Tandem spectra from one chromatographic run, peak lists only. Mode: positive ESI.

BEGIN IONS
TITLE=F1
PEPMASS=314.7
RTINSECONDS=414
306.4 34
290.4 31
267.5 42
266.5 34
224.5 34
198.7 33
166.8 37
162.7 63
154.7 45
138.3 33
136.7 100
129.3 65
118.6 32
103.9 41
END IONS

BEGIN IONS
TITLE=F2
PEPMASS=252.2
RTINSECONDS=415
252.6 34
250.5 29
235.6 28
216.6 36
210.6 31
180.7 31
174.7 34
172.7 45
154.7 47
152.7 32
136.7 100
132.9 28
105.7 28
54.9 34
END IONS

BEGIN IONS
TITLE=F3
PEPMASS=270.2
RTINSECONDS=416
212.6 29
210.7 28
208.6 34
180.7 26
160.9 28
158.7 30
154.7 42
136.7 100
129.3 31
120.8 34
118.7 26
98.9 53
91.3 27
51.4 27
END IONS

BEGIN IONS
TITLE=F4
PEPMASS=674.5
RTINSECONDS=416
538.7 11
520.7 32
519.7 100
516.0 10
501.7 24
437.5 14
375.1 11
319.6 10
307.5 10
279.8 10
263.8 19
196.5 11
190.8 11
183.8 10
END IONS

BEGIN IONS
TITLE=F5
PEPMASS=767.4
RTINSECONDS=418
767.4 14
673.0 8
656.0 9
622.2 9
620.2 9
372.7 8
280.7 8
194.7 8
184.8 9
183.8 100
164.8 8
135.3 9
106.9 8
101.9 9
END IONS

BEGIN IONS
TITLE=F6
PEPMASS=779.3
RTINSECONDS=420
779.3 22
776.3 10
700.7 11
657.6 10
482.0 10
422.6 12
376.6 10
308.8 10
238.7 11
184.8 12
183.8 100
163.8 11
124.8 20
80.1 11
END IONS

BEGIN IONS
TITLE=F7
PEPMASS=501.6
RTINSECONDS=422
501.6 42
461.5 23
444.6 37
396.2 23
338.3 25
255.9 25
237.6 27
211.7 25
200.9 22
199.9 100
176.7 36
176.6 28
145.9 28
132.1 23
END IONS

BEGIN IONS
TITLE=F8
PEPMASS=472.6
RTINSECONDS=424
472.6 100
414.6 18
396.2 11
382.6 11
369.7 12
342.7 13
300.7 11
157.3 13
145.9 11
143.9 11
138.3 13
122.9 10
118.9 10
114.9 10
END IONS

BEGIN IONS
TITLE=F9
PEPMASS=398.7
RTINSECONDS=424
398.7 100
353.3 22
338.7 22
337.8 25
320.7 24
313.1 29
295.6 24
293.6 26
208.7 28
178.7 20
177.7 43
147.1 21
122.9 21
63.1 27
END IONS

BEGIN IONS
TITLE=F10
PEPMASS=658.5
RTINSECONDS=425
654.3 34
520.7 100
519.7 90
512.4 34
501.7 99
438.1 36
424.6 35
375.6 35
322.7 34
304.6 36
266.7 53
264.9 41
219.8 34
183.8 47
END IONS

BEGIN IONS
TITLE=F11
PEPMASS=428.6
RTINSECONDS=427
428.6 100
418.5 32
326.7 30
310.8 58
296.6 36
256.9 29
252.7 30
226.6 31
212.9 31
159.7 29
143.9 33
136.7 30
118.9 34
111.8 30
END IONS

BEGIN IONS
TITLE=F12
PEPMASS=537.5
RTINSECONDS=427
537.5 15
537.4 11
519.5 16
384.7 15
298.5 11
292.6 11
280.8 14
261.7 12
184.8 22
183.8 100
167.8 17
167.7 11
163.8 12
103.9 33
END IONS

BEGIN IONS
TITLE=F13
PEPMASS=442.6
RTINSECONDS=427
442.6 100
266.7 16
262.6 15
235.1 15
200.8 17
195.5 15
194.2 15
183.8 17
146.9 15
144.9 16
106.9 15
98.9 15
94.9 15
90.9 16
END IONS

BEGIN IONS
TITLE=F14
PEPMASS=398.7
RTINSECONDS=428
398.7 100
396.6 22
340.6 37
293.4 27
289.6 22
281.5 25
260.5 22
256.7 21
170.8 21
170.7 20
153.8 26
148.9 20
136.7 31
56.8 31
END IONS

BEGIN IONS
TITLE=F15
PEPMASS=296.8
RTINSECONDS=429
228.6 49
210.6 35
180.7 35
154.7 59
142.3 41
138.8 37
138.3 38
129.3 67
120.3 43
118.7 35
111.3 59
108.9 38
103.9 100
75.1 41
END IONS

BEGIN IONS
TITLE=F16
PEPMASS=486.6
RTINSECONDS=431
486.6 100
483.8 19
400.5 22
282.7 17
274.2 18
239.8 17
235.1 21
220.8 18
213.2 17
181.4 18
140.9 18
115.9 17
103.9 20
89.2 21
END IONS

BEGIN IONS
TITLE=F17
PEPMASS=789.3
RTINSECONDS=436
789.4 13
730.3 23
656.6 13
533.5 13
531.4 14
453.6 12
364.4 12
352.7 12
329.7 14
215.8 15
183.8 100
100.6 12
71.7 15
55.7 12
END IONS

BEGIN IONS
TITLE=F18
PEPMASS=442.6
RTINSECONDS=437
442.6 100
431.6 27
370.7 28
330.6 26
274.5 26
241.2 26
220.6 27
218.8 29
185.7 30
171.2 33
141.8 28
105.7 30
90.1 32
76.3 26
END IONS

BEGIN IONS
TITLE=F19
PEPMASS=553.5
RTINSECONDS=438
553.5 27
369.7 32
368.7 100
367.7 16
310.8 15
302.4 15
262.7 16
222.7 16
200.8 15
183.8 27
110.9 14
103.9 14
97.9 14
96.9 22
END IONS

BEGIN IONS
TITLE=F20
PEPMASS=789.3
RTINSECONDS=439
789.3 20
730.3 13
624.1 8
614.6 8
503.5 8
387.6 9
368.7 9
195.8 8
183.8 100
136.1 8
134.6 10
116.5 9
103.9 9
101.9 10
END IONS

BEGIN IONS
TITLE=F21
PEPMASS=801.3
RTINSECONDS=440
801.3 40
742.3 73
625.6 33
617.6 35
573.6 36
566.3 36
418.2 32
366.7 100
326.8 32
312.6 31
226.6 32
183.8 51
182.9 36
178.8 32
END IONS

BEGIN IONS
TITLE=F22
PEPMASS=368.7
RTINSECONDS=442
368.8 45
352.8 44
263.8 42
255.9 100
192.3 46
183.8 41
177.7 92
159.7 41
148.9 43
134.8 69
108.9 74
85.6 43
61.6 42
59.4 44
END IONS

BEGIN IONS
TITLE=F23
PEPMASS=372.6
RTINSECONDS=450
372.6 40
357.7 43
354.3 38
351.6 38
300.6 45
249.2 41
208.8 43
178.9 100
130.9 38
130.8 37
120.9 54
118.4 39
113.0 48
51.0 50
END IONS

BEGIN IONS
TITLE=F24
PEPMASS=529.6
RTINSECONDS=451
529.6 98
468.5 12
367.0 16
366.6 18
348.6 13
316.2 15
276.7 16
269.7 13
228.9 51
227.9 100
220.7 13
192.8 13
183.8 13
84.9 13
END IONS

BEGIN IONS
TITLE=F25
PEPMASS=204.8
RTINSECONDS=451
192.8 79
192.7 75
184.7 68
183.7 100
153.3 69
148.8 68
142.8 66
136.9 75
130.8 94
123.8 70
122.8 68
108.5 69
106.9 84
97.8 80
END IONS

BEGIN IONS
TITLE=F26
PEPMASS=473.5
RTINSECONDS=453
473.5 76
471.5 51
413.6 100
366.6 65
324.6 53
264.2 54
239.8 49
201.8 81
144.3 54
134.9 49
132.8 52
130.8 48
91.7 53
52.8 56
END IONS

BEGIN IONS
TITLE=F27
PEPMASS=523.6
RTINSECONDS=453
523.6 50
368.6 35
360.6 33
345.2 42
324.6 34
314.2 42
283.5 34
278.7 35
267.7 40
183.8 100
159.8 36
142.7 36
103.9 66
74.6 34
END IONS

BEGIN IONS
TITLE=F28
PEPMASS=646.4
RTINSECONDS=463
420.6 10
385.6 9
359.6 8
335.7 22
334.7 100
330.7 11
319.5 8
315.2 8
285.2 8
263.9 9
183.8 10
179.4 8
131.5 8
96.9 9
END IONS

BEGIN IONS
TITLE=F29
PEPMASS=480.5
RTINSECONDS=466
480.5 100
478.6 18
473.2 14
459.6 16
366.6 29
355.7 32
354.7 78
351.7 15
277.4 15
196.7 15
163.9 14
155.8 15
150.8 15
122.9 14
END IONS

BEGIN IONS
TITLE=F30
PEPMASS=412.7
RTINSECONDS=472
412.7 100
368.6 17
366.6 22
304.7 18
243.2 19
241.8 18
214.8 18
146.8 16
144.0 19
123.9 17
120.3 19
76.3 17
76.0 17
63.0 17
END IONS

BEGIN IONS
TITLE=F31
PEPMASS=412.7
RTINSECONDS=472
412.7 100
393.6 12
345.9 12
341.6 11
338.7 12
302.2 12
281.7 12
279.2 11
260.8 12
183.8 19
177.3 13
149.9 12
147.3 13
110.9 11
END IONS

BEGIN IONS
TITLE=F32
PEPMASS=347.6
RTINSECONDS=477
347.6 22
334.6 21
316.6 32
277.3 14
250.5 15
242.7 15
218.8 100
210.6 13
163.7 15
150.2 13
109.5 16
102.9 15
78.7 16
50.2 16
END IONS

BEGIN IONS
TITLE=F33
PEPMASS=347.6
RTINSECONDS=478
316.6 67
262.6 50
260.7 37
248.7 41
248.3 37
237.7 40
219.8 37
218.8 100
195.7 41
178.9 39
140.8 38
124.9 48
122.9 52
108.9 43
END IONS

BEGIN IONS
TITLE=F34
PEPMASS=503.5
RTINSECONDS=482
503.5 100
499.7 41
453.5 26
443.6 73
391.6 36
259.3 28
233.7 28
218.8 28
196.8 32
190.9 25
180.8 28
161.9 26
106.9 25
104.9 26
END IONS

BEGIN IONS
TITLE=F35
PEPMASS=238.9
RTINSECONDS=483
213.7 32
212.7 40
200.7 57
182.7 72
169.0 27
166.8 42
165.7 65
164.7 100
143.2 26
138.8 70
111.2 34
103.8 42
100.7 35
94.9 35
END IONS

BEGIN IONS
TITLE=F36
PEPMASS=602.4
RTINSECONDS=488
602.5 18
602.4 100
542.5 36
377.6 18
278.6 19
273.7 29
205.8 18
202.7 19
185.8 19
182.8 21
144.9 27
106.9 17
98.9 19
86.4 20
END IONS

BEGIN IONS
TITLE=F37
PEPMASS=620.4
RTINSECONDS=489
620.4 100
618.5 21
618.4 30
617.5 17
617.4 22
616.5 19
575.8 20
529.5 42
468.5 40
466.5 20
279.7 19
242.7 19
164.8 20
148.9 21
END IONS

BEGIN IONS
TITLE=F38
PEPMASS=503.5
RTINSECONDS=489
503.5 100
501.5 22
500.5 23
444.6 30
443.6 95
441.6 24
391.6 35
387.6 26
331.7 32
304.7 21
302.7 21
251.7 35
235.7 36
227.9 21
END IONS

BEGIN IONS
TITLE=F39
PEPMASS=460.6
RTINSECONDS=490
460.6 100
458.6 42
458.5 27
416.6 33
402.4 29
350.6 29
300.8 32
228.8 32
224.3 26
188.8 26
181.8 27
180.8 27
179.8 27
62.1 32
END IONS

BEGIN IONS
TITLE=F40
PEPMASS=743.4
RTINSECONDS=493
743.4 7
739.4 12
591.6 8
381.7 7
380.7 33
377.7 7
362.7 6
352.7 6
349.2 6
322.7 5
183.8 100
124.2 7
119.5 6
95.3 6
END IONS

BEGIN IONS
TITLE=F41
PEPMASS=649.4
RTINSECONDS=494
646.4 28
588.4 27
521.7 27
391.7 38
358.7 28
300.7 32
274.7 29
267.7 29
260.7 27
259.8 42
258.8 100
148.9 32
134.9 27
95.9 28
END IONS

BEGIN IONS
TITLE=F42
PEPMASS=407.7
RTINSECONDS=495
320.7 36
314.7 34
267.7 35
262.7 34
249.8 100
239.7 73
175.8 45
167.8 33
163.8 53
149.8 35
147.9 54
138.9 35
136.8 33
64.9 37
END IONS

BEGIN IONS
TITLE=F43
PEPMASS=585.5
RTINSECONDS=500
585.6 13
585.5 74
585.4 12
542.4 10
420.6 20
376.7 10
338.6 10
310.8 11
284.8 13
283.8 100
276.7 10
186.9 10
107.3 10
103.9 11
END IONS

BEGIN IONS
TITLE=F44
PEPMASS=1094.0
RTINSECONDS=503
625.5 6
563.5 5
549.5 14
548.5 40
548.4 7
547.7 6
547.5 100
546.3 7
534.4 5
529.3 5
519.7 6
501.5 5
393.8 5
170.7 6
END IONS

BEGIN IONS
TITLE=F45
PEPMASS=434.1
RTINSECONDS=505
431.7 93
430.6 85
430.5 91
403.6 95
377.7 85
364.6 95
344.7 96
343.6 95
331.2 100
312.7 89
278.7 96
227.6 95
146.9 82
116.9 91
END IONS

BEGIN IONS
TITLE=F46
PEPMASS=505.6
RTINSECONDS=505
505.7 47
503.5 49
472.6 43
445.7 38
358.7 37
331.6 39
285.7 54
230.8 40
227.9 63
220.8 37
199.9 100
152.4 35
143.9 40
127.2 38
END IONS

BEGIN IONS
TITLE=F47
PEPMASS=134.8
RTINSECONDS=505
120.9 100
105.9 51
93.9 45
END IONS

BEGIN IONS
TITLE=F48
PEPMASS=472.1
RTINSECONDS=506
472.1 70
470.5 95
470.1 82
469.6 81
430.4 68
417.5 87
380.2 68
351.8 79
243.2 100
221.3 84
202.0 67
182.8 78
140.9 87
105.8 71
END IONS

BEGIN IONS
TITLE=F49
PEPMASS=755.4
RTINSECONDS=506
753.3 17
616.6 17
612.6 16
396.7 24
391.7 13
390.7 13
368.6 14
364.7 19
220.6 15
193.7 13
186.8 16
184.8 18
183.8 100
79.5 13
END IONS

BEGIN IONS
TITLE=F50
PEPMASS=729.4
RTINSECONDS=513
729.3 17
729.3 26
727.3 16
726.3 15
572.6 14
414.7 16
391.7 16
363.7 17
352.7 14
339.7 26
338.7 57
226.6 13
184.8 19
183.8 100
END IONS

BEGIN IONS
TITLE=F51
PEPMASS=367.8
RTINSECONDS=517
367.8 100
323.8 13
306.7 13
302.4 13
283.8 12
232.6 11
223.5 11
180.4 12
177.7 12
158.9 13
156.9 15
118.9 14
105.9 11
70.0 13
END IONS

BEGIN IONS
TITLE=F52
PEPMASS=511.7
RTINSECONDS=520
512.0 6
511.7 53
509.5 9
410.7 6
380.6 7
283.8 21
282.8 70
256.9 12
255.9 100
243.4 6
172.9 8
108.9 7
97.7 6
86.5 6
END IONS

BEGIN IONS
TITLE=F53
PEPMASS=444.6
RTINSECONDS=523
444.6 100
444.6 48
428.6 30
281.7 30
276.8 27
219.8 31
192.6 29
190.8 31
178.8 28
168.9 33
136.7 28
108.8 27
96.9 30
94.9 44
END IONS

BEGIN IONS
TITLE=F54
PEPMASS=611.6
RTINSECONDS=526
611.6 14
611.5 19
611.5 13
607.6 11
607.4 11
593.6 11
364.6 12
320.7 10
311.8 15
310.8 100
283.8 10
204.8 19
132.9 20
106.9 11
END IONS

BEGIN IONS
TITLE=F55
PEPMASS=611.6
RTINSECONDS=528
611.6 53
609.7 17
576.0 27
523.5 15
329.8 16
328.7 43
311.8 17
311.8 41
310.8 100
258.6 14
252.6 15
183.8 16
94.9 15
86.4 18
END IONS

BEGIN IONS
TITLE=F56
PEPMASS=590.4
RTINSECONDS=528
590.5 23
590.4 100
587.6 39
586.6 16
554.0 15
478.5 20
458.6 16
419.7 16
352.8 18
302.8 14
292.2 14
156.8 17
154.8 24
152.9 13
END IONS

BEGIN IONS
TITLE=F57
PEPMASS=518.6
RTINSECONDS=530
518.5 31
518.4 25
516.6 47
514.7 34
501.6 42
500.6 100
487.6 42
486.6 52
483.6 24
313.7 27
284.8 38
256.9 33
242.9 27
173.8 25
END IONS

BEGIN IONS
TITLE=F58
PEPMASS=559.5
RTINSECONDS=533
559.5 100
557.5 31
556.6 36
555.6 64
499.6 23
447.5 16
445.5 14
389.8 10
300.8 12
299.8 23
283.8 12
282.8 16
253.7 11
235.7 16
END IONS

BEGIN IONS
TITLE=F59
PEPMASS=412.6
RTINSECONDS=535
412.6 41
410.7 13
370.6 15
340.7 12
301.7 22
300.7 100
213.6 9
208.7 11
188.7 87
183.8 16
170.7 44
152.9 11
76.6 12
62.8 9
END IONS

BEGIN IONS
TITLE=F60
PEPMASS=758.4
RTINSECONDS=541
756.3 6
695.4 4
613.5 4
392.6 7
391.6 22
390.6 100
384.6 9
366.7 6
365.7 5
364.7 7
292.8 6
226.6 8
184.8 14
183.8 66
END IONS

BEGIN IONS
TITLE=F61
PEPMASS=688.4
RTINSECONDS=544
688.3 49
685.3 15
535.6 20
534.6 34
533.6 100
527.6 15
516.6 25
515.6 26
515.6 41
295.8 15
261.8 22
226.6 20
183.8 31
155.8 14
END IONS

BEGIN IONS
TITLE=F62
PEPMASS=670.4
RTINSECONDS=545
670.4 14
667.4 13
533.6 16
528.6 16
527.6 23
516.6 37
515.6 100
498.6 27
497.6 42
337.8 17
320.8 13
242.8 16
164.9 13
94.9 13
END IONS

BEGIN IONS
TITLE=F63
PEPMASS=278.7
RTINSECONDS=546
241.6 37
218.7 39
204.8 49
178.7 48
169.7 44
168.8 47
166.8 43
166.8 34
149.8 35
148.8 100
140.9 45
138.8 48
120.8 57
97.0 39
END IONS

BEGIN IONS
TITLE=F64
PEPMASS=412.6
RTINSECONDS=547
412.6 52
318.7 6
302.7 6
301.7 11
300.7 100
189.6 6
188.7 86
178.9 8
171.7 7
170.7 30
130.2 5
129.4 7
95.9 5
92.2 5
END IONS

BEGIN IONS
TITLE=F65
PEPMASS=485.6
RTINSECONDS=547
485.6 100
481.4 10
374.6 23
373.6 67
282.8 11
261.7 28
234.9 10
222.5 9
193.8 12
177.9 9
175.8 9
172.8 11
136.8 9
88.7 10
END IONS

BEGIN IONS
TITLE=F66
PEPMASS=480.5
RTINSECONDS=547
477.6 32
476.5 44
412.6 100
364.6 28
300.7 47
250.7 27
211.8 27
204.8 27
188.7 41
175.8 48
170.7 27
152.8 26
69.5 28
66.9 26
END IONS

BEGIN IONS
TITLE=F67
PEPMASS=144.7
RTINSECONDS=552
133.7 30
132.8 23
131.8 36
123.8 34
123.8 39
121.8 37
103.8 100
63.5 33
END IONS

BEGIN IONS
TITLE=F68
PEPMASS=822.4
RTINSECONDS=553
487.6 7
486.6 28
485.6 100
183.8 22
END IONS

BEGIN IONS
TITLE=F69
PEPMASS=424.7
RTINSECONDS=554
424.7 100
420.3 7
356.6 7
353.8 7
324.7 7
314.7 8
310.5 6
275.5 9
261.8 7
259.7 8
216.9 11
174.8 8
172.8 7
126.4 9
END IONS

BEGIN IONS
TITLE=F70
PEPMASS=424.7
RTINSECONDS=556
424.7 100
424.5 11
347.3 10
234.8 9
223.7 9
216.9 9
168.7 8
144.9 8
121.4 8
117.9 9
96.9 10
90.8 9
83.6 10
62.6 10
END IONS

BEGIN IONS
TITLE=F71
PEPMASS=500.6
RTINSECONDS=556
500.6 32
500.6 43
500.5 22
483.6 26
482.6 33
442.7 24
442.4 24
416.7 23
376.6 29
356.8 22
311.8 31
244.7 21
226.6 60
158.7 100
END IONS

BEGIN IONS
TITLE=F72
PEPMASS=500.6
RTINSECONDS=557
500.6 58
498.5 51
483.6 47
468.7 39
363.5 36
331.7 41
311.8 38
252.8 42
251.7 37
226.6 97
163.9 48
161.8 37
158.7 100
84.4 43
END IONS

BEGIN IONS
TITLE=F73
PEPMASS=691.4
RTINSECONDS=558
691.4 100
689.4 42
688.4 60
604.4 40
533.6 56
515.6 34
504.7 30
504.6 40
371.1 35
368.5 31
359.5 31
352.3 41
183.8 45
108.9 31
END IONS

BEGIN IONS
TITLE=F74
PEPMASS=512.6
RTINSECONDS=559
512.6 100
511.0 7
311.8 10
292.2 7
282.8 18
273.8 10
268.7 8
255.8 30
227.9 8
226.6 7
181.3 7
134.8 6
112.3 7
98.9 8
END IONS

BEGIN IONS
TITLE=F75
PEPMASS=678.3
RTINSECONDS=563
678.3 31
678.3 37
676.4 37
676.3 100
674.4 24
674.4 46
673.4 28
539.6 26
535.6 24
523.6 31
516.7 25
356.7 23
238.7 33
160.9 25
END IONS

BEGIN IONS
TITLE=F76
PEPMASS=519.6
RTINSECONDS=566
519.6 36
519.5 24
516.6 31
407.6 29
295.7 20
277.7 32
249.7 100
209.8 26
208.9 20
204.8 22
190.8 21
189.8 27
172.8 19
100.0 24
END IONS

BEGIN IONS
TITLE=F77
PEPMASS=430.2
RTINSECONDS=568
428.6 36
352.2 22
330.7 26
311.8 24
264.8 20
228.6 26
226.6 100
224.7 20
224.6 28
218.8 26
163.9 26
158.7 57
116.3 20
74.6 25
END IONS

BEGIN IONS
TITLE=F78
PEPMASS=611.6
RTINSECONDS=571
611.6 19
611.5 11
608.4 8
608.4 11
607.4 26
563.7 7
312.8 10
311.8 18
310.8 100
298.0 7
286.2 7
282.8 15
208.7 7
182.4 7
END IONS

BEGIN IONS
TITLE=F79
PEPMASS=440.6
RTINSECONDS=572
440.6 23
440.6 100
440.5 16
437.5 20
437.5 18
420.5 28
374.5 18
356.6 25
314.7 27
295.9 22
216.7 17
188.7 24
151.9 25
122.8 19
END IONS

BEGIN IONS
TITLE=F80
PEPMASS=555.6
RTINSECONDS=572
555.6 9
554.0 10
553.5 9
552.5 10
552.5 8
551.5 8
486.6 8
380.7 8
311.8 23
310.8 9
310.8 100
283.8 25
282.8 43
281.8 10
END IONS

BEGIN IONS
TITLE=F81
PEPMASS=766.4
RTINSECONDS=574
766.4 36
764.3 18
708.4 20
707.4 27
694.4 13
576.6 14
454.6 15
445.6 15
362.3 16
349.6 14
346.6 14
345.6 21
226.6 15
183.8 100
END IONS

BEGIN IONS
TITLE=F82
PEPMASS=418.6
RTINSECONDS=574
418.7 47
418.6 75
416.7 40
372.7 43
358.7 43
338.7 51
330.3 46
319.4 46
304.7 41
260.7 43
249.7 42
236.7 56
148.8 100
144.7 56
END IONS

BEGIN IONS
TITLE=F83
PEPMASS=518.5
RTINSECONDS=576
518.5 100
515.6 8
514.6 8
480.6 5
474.5 5
407.6 11
406.6 29
332.7 5
330.6 5
295.6 6
279.8 5
246.6 5
158.7 6
94.9 6
END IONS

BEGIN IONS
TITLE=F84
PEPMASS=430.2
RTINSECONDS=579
428.7 12
428.7 14
428.6 21
428.5 20
400.6 13
348.7 14
348.7 17
310.8 13
226.6 100
159.7 15
158.7 41
134.8 15
67.0 14
47.9 17
END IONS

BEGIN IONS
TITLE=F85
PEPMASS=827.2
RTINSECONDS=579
827.2 100
823.3 27
769.3 18
769.2 22
758.3 20
740.3 20
644.4 25
477.5 18
404.6 18
354.3 20
214.5 19
184.8 21
183.8 37
162.3 23
END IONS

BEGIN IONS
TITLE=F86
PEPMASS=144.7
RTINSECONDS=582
131.7 100
123.8 77
121.8 71
105.8 77
103.8 49
67.9 29
66.8 54
59.2 15
END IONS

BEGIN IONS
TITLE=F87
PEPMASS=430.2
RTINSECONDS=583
407.6 25
371.6 24
370.9 30
358.6 24
331.4 27
309.2 26
265.7 38
227.6 26
226.6 78
214.1 26
207.7 30
158.7 100
119.7 24
76.4 38
END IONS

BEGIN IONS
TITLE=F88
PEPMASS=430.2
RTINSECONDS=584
430.6 66
428.6 48
426.7 30
372.7 33
370.7 36
296.6 29
254.7 27
242.6 36
226.6 27
201.8 28
158.7 100
152.8 27
148.8 30
90.8 35
END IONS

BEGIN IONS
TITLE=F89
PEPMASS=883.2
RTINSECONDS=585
881.3 47
880.3 42
816.3 63
815.3 100
759.3 40
756.3 66
746.2 42
655.7 43
518.5 50
456.6 45
405.6 44
384.6 61
348.6 48
158.7 41
END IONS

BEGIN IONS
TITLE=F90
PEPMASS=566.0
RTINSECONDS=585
565.6 19
562.5 25
528.5 22
513.6 18
453.3 24
409.1 19
346.6 18
283.8 20
252.7 20
226.6 100
158.7 70
134.9 19
104.4 23
73.0 23
END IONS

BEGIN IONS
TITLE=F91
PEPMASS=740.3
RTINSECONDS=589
740.3 16
740.2 100
740.2 13
707.3 12
683.3 11
668.3 12
436.5 12
374.6 11
366.7 13
332.6 14
270.5 13
192.8 12
183.8 23
91.3 13
END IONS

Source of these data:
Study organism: Bryozoans and Tunicates
Acquired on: maXis
Preparation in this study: Extracted with ethyl acetate and methanol; UPLC-MS/MS on a Bruker maXis qTOF.
Study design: Benthic interaction samples (mostly bryozoans and tunicates) were collected from ARMS plates in Moorea.
Extract: ethyl acetate and methanol
Method: UPLC-MS/MS qTOF maXis
Setting: ARMS plates, Moorea, Pacific Ocean
Dataset: Moorea Interactions 2014 UPLC-MS/MS qTOF Maxis
Tags: Test complete submission
